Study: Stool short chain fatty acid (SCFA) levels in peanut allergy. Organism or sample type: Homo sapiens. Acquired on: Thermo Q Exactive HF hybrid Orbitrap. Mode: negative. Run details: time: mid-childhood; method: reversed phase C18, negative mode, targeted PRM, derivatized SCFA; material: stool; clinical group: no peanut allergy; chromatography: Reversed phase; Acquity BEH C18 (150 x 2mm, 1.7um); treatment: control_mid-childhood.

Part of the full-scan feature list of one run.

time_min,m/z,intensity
9.21,299.0997,1.8e4
9.21,312.1721,1.5e4
9.21,411.1849,6.9e3
9.21,274.0779,6.7e3
9.21,180.8122,4.0e3
9.22,408.2240,1.9e4
9.22,237.1009,5.7e3
9.22,282.1095,4.2e3
9.22,469.2266,7.4e3
9.22,334.9925,5.4e3
9.22,187.9337,5.0e3
9.22,254.9056,4.7e3
9.23,272.0808,2.7e4
9.23,311.1323,2.2e4
9.23,320.8908,1.5e4
9.23,296.9976,9.2e3
9.23,317.9512,8.8e3
9.23,351.1004,7.5e3
9.23,352.8723,4.3e3
9.23,239.1286,4.1e3
9.23,339.1097,2.3e4
9.23,174.8864,2.1e4
9.23,228.9026,1.4e4
9.23,339.1998,1.3e4
9.23,150.9459,4.6e3
9.24,313.1656,2.3e4
9.24,398.8866,7.1e3
9.24,430.9283,5.5e3
9.25,309.1531,1.5e4
9.25,440.8891,1.0e4
9.25,325.0867,9.6e3
9.25,225.9151,9.2e3
9.26,345.0517,1.5e4
9.27,356.1478,1.8e4
9.27,440.0655,1.6e4
9.28,381.1355,2.5e4
9.28,386.0886,2.0e4
9.28,339.0522,1.7e4
9.28,186.9288,1.3e4
9.29,348.0892,2.8e4
9.29,355.0862,1.7e4
9.29,322.9040,1.2e4
9.29,337.0571,2.5e4
9.29,220.9124,2.3e4
9.29,377.2393,1.8e4
9.29,333.1766,1.6e4
9.30,420.0677,2.9e4
9.30,448.0416,1.8e4
9.30,196.9463,1.7e4
9.30,393.0915,1.6e4
9.30,199.0581,1.6e4
9.30,362.0902,2.6e4
9.30,298.1563,2.3e4
9.30,231.1811,1.4e4
9.31,289.1535,2.9e4
9.31,306.1435,2.3e4
9.31,346.0795,1.9e4
9.31,370.0254,1.6e4
9.31,379.1560,1.2e4
9.32,405.2646,2.3e4
9.32,299.9190,2.2e4
9.32,241.1355,2.2e4
9.32,451.2704,2.1e4
9.32,230.9556,2.0e4
9.32,403.8782,1.4e4
9.32,356.1348,1.6e4
9.32,232.7637,1.5e4
9.32,399.9198,1.2e4
9.32,154.9176,1.2e4
9.33,343.0425,2.6e4
9.33,234.9116,1.3e4
9.33,329.8384,1.2e4
9.33,252.9964,8.7e3
9.33,377.8438,6.7e3
9.33,379.8208,6.5e3
9.34,398.8865,7.5e3
9.34,464.8784,1.1e4
9.34,246.9649,9.2e3
9.34,153.9323,8.6e3
9.34,222.9107,7.2e3
9.34,437.8485,5.3e3
9.34,219.9496,5.2e3
9.34,181.0149,4.9e3
9.34,385.8678,4.6e3
9.34,185.0812,4.5e3
9.35,240.9285,1.9e4
9.35,420.8412,1.5e4
9.35,471.2423,1.3e4
9.35,274.0778,8.4e3
9.35,369.9056,6.6e3
9.35,469.9129,6.3e3
9.35,225.9153,5.7e3
9.35,150.9458,5.0e3
9.35,352.8721,4.6e3
9.35,186.9136,4.2e3
9.35,241.8823,1.1e4
9.35,322.9042,6.0e3
9.35,292.9089,5.7e3
9.35,213.9105,5.7e3
9.35,234.9340,5.4e3
9.35,159.8929,5.4e3
9.35,272.0808,2.7e4
9.35,315.1239,1.4e4
9.35,151.0390,8.2e3
9.35,176.9222,5.7e3
9.35,379.9219,4.9e3
9.35,261.9196,4.5e3
9.36,271.9211,2.3e4
9.36,299.0997,1.6e4
9.36,301.9182,1.4e4
9.36,332.9948,1.1e4
9.36,235.8615,8.9e3
9.36,273.9183,8.6e3
9.36,356.8306,7.7e3
9.36,334.9927,7.2e3
9.36,283.9468,5.0e3
9.36,268.8684,4.0e3
9.36,351.9007,4.0e3
9.36,171.1018,3.8e3
9.36,199.9207,1.4e4
9.36,330.8992,1.4e4
9.36,201.9055,1.2e4
9.36,201.1126,6.4e3
9.36,298.8873,5.4e3
9.36,350.8583,5.2e3
9.36,393.8495,4.2e3
9.37,308.1252,8.3e3
9.37,226.1526,4.8e3
9.37,187.8881,4.5e3
9.37,180.8125,4.1e3
9.37,377.8672,3.9e3
9.37,311.8519,3.8e3
9.37,165.0548,9.1e3
9.37,325.8621,8.3e3
9.37,273.1707,5.7e3
9.38,339.1424,6.0e3
9.38,181.0153,4.5e3
9.38,327.1914,4.5e3
9.38,343.1221,6.4e3
9.38,271.1552,6.2e3
9.38,361.2022,5.2e3
9.38,159.8859,4.8e3
9.38,222.8988,4.2e3
9.38,394.1753,4.1e3
9.38,368.1654,4.0e3
9.39,265.9105,2.0e4
9.39,215.8680,1.4e4
9.39,196.9463,1.2e4
9.39,388.8913,6.3e3
9.39,341.1428,6.1e3
9.39,256.8462,5.8e3
9.39,341.1791,5.1e3
9.39,440.1812,3.8e3
9.39,362.8756,9.9e3
9.39,157.8713,5.7e3
9.39,291.8836,5.4e3
9.39,248.0973,5.0e3
9.39,182.9878,5.0e3
9.39,166.9259,4.4e3
9.39,215.9297,1.6e4
9.39,157.0496,7.2e3
9.39,237.9244,5.4e3
9.39,374.1723,3.9e3
9.40,182.8993,1.2e4
9.40,163.8965,9.1e3
9.40,492.8057,4.2e3
9.40,152.0343,4.0e3
9.40,245.2287,8.6e3
9.40,196.9405,6.9e3
9.40,209.8333,4.6e3
9.40,291.2000,4.2e3
9.41,217.9277,1.3e4
9.41,199.8989,1.0e4
9.41,235.9897,9.0e3
9.41,321.1568,6.4e3
9.41,174.9961,6.1e3
9.41,417.9250,4.1e3
9.41,287.9126,3.9e3
9.41,402.1862,1.8e4
9.41,257.8190,4.7e3
9.42,341.2069,5.1e3
9.42,342.8727,4.1e3
9.42,170.9846,6.9e3
9.42,265.1479,5.5e3
9.42,193.9261,4.9e3
9.43,205.8392,9.1e3
9.43,327.1272,6.4e3
9.43,309.8795,5.3e3
9.43,171.8311,5.2e3
9.43,427.9705,4.9e3
9.43,430.9759,4.6e3
9.43,255.8220,4.6e3
9.43,332.0769,1.4e4
9.43,449.0155,1.2e4
9.43,426.9624,8.0e3
9.43,428.9782,7.7e3
9.43,224.9210,7.2e3
9.43,477.0107,5.4e3
9.43,476.0021,5.3e3
9.43,390.8744,4.8e3
9.43,207.9836,4.0e3
9.43,210.9831,3.8e3
9.44,464.9547,6.5e3
9.44,466.9521,6.2e3
9.44,467.0544,5.3e3
9.44,167.8358,1.2e4
9.44,307.8905,9.3e3
9.44,436.8770,7.3e3
9.44,428.9604,6.3e3
9.44,248.9184,6.0e3
9.44,386.8625,5.7e3
9.44,312.1357,4.6e3
9.44,466.8739,4.0e3
9.45,425.1618,5.8e3
9.45,435.0438,4.2e3
9.45,280.8982,9.4e3
9.45,304.9175,6.8e3
9.45,244.9476,4.6e3
9.45,345.8642,4.5e3
9.46,393.8495,4.2e3
9.46,445.8316,4.0e3
9.46,169.8327,1.1e4
9.46,196.9212,1.1e4
9.46,207.8362,9.3e3
9.46,160.9345,8.6e3
9.47,215.0094,2.4e4
9.47,217.8651,9.5e3
9.47,396.9895,7.2e3
9.47,261.0992,4.6e3
9.47,295.8817,4.2e3
9.47,320.8712,4.0e3
9.48,414.0919,1.1e4
9.48,490.0966,8.2e3
9.48,483.3328,6.2e3
9.48,223.9017,6.2e3
9.48,383.2076,4.5e3
9.48,495.0883,1.2e4
9.48,463.0777,7.3e3
9.48,336.0758,7.0e3
9.48,411.8547,5.5e3
9.48,323.9004,4.9e3
9.48,168.0294,3.9e3
9.49,261.8509,2.7e4
9.49,368.0863,1.6e4
9.49,363.0950,9.0e3
9.49,254.9262,7.0e3
9.49,250.1447,6.1e3
9.49,197.9396,5.7e3
9.49,398.9873,5.1e3
9.49,174.9972,4.6e3
9.49,369.8609,3.8e3
9.49,262.9116,2.8e4
9.49,189.9204,1.1e4
9.49,187.9411,7.1e3
9.49,310.8621,5.4e3
9.49,214.1071,4.9e3
9.49,337.8888,4.4e3
9.49,181.0156,4.1e3
9.49,187.8881,4.0e3
9.50,371.1533,2.4e4
9.50,176.8165,1.2e4
9.50,265.8509,9.8e3
9.50,227.1285,9.2e3
9.50,265.8899,9.0e3
9.50,459.1272,8.4e3
9.50,475.1774,7.0e3
9.50,366.8748,5.8e3
9.50,173.1175,5.2e3
9.50,415.1374,8.8e3
9.50,327.9211,7.8e3
9.51,327.1635,9.6e3
9.51,489.8710,5.5e3
9.51,391.8969,4.8e3
9.51,433.8366,4.5e3
9.52,259.9336,1.7e4
9.53,363.9878,2.2e4
9.53,375.0978,2.3e4
9.53,371.2015,1.9e4
9.54,337.0167,2.7e4
9.54,362.9409,2.2e4
9.54,283.9129,1.9e4
9.54,152.0455,1.8e4
9.54,376.0134,1.6e4
9.55,341.0165,2.6e4
9.55,196.9464,2.5e4
9.55,339.0477,2.4e4
9.55,450.0374,2.2e4
9.55,209.9263,1.9e4
9.55,208.9339,2.4e4
9.55,442.0039,2.4e4
9.55,434.0276,2.3e4
9.55,225.1433,2.0e4
9.55,355.1585,1.7e4
9.55,332.9221,2.7e4
9.55,315.1390,2.2e4
9.55,303.1164,2.0e4
9.55,349.0484,1.9e4
9.55,282.1094,1.9e4
9.55,387.0537,1.7e4
9.56,352.1094,2.2e4
9.56,414.0297,2.8e4
9.56,274.0780,2.4e4
9.56,274.0932,2.4e4
9.57,237.1009,2.7e4
9.58,186.9288,1.7e4
9.58,299.0996,1.9e4
9.58,230.7661,1.8e4
9.58,365.9846,1.6e4
9.58,359.1535,1.6e4
9.59,313.1479,1.8e4
9.60,429.1528,1.5e4
9.60,232.7635,1.4e4
9.60,329.1264,1.2e4
9.60,397.2207,8.9e3
9.60,337.0729,6.2e3
9.60,195.9239,5.2e3
9.60,168.0293,4.8e3
9.60,207.9838,4.3e3
9.60,370.0656,4.2e3
9.61,159.8929,5.8e3
9.61,218.9819,5.7e3
9.61,236.7585,4.9e3
9.61,341.9056,4.6e3
9.61,284.9246,4.5e3
9.61,302.1078,1.5e4
9.61,226.9177,5.5e3
9.62,157.8715,7.6e3
9.62,235.8636,6.2e3
9.62,154.9318,3.9e3
9.62,196.9460,1.5e4
9.62,235.9898,9.8e3
9.62,234.7613,8.1e3
9.62,174.9961,6.0e3
9.62,343.8935,4.5e3
9.62,226.9001,4.3e3
9.63,227.1285,1.1e4
9.63,309.8700,5.0e3
9.63,337.8887,4.8e3
9.63,321.9425,4.8e3
9.63,184.8954,3.8e3
9.64,469.2266,9.9e3
9.64,244.9476,4.5e3
9.64,471.2191,4.2e3
9.64,154.8975,4.2e3
9.65,241.1442,1.8e4
9.65,294.0733,4.1e3
9.65,290.8985,4.0e3
9.65,234.1578,5.4e3
9.65,427.8584,5.0e3
9.65,185.0812,4.2e3
9.65,188.8869,4.1e3
9.66,196.9463,1.2e4
9.67,341.1428,1.3e4
9.67,261.0993,1.1e4
9.67,171.9799,9.5e3
9.67,235.8634,7.4e3
9.67,375.0923,6.8e3
9.67,171.8311,5.3e3
9.67,307.1049,9.0e3
9.67,254.9208,7.2e3
9.67,336.1567,4.0e3
9.68,251.9300,4.2e3
9.68,447.8084,4.0e3
9.68,151.0390,9.8e3
9.70,157.8713,6.0e3
9.70,171.8310,4.3e3
9.70,287.9127,4.1e3
9.70,444.8911,5.6e3
9.71,248.8997,4.0e3
9.71,311.8519,3.9e3
9.71,314.8507,4.8e3
9.72,213.0149,4.0e3
9.72,437.2756,1.8e4
9.72,174.9142,6.3e3
9.72,404.1626,6.1e3
9.72,157.8713,6.0e3
9.72,358.1571,5.1e3
9.72,240.9105,4.0e3
9.72,318.0922,2.8e4
9.72,329.2334,1.6e4
9.72,309.0994,9.8e3
9.72,476.1090,8.3e3
9.72,225.9153,4.6e3
9.72,432.0852,4.1e3
9.72,492.8056,4.1e3
9.73,440.1325,2.4e4
9.73,336.1567,5.1e3
9.73,171.8309,4.2e3
9.73,351.9007,4.6e3
9.73,199.0969,4.3e3
9.73,291.2000,3.9e3
9.74,355.1585,1.3e4
9.74,315.0736,1.1e4
9.74,354.8963,4.1e3
9.74,199.9357,4.2e3
9.74,305.2156,3.9e3
9.75,304.9175,6.8e3
9.75,166.9259,5.3e3
9.75,184.8948,4.7e3
9.75,464.3017,7.7e3
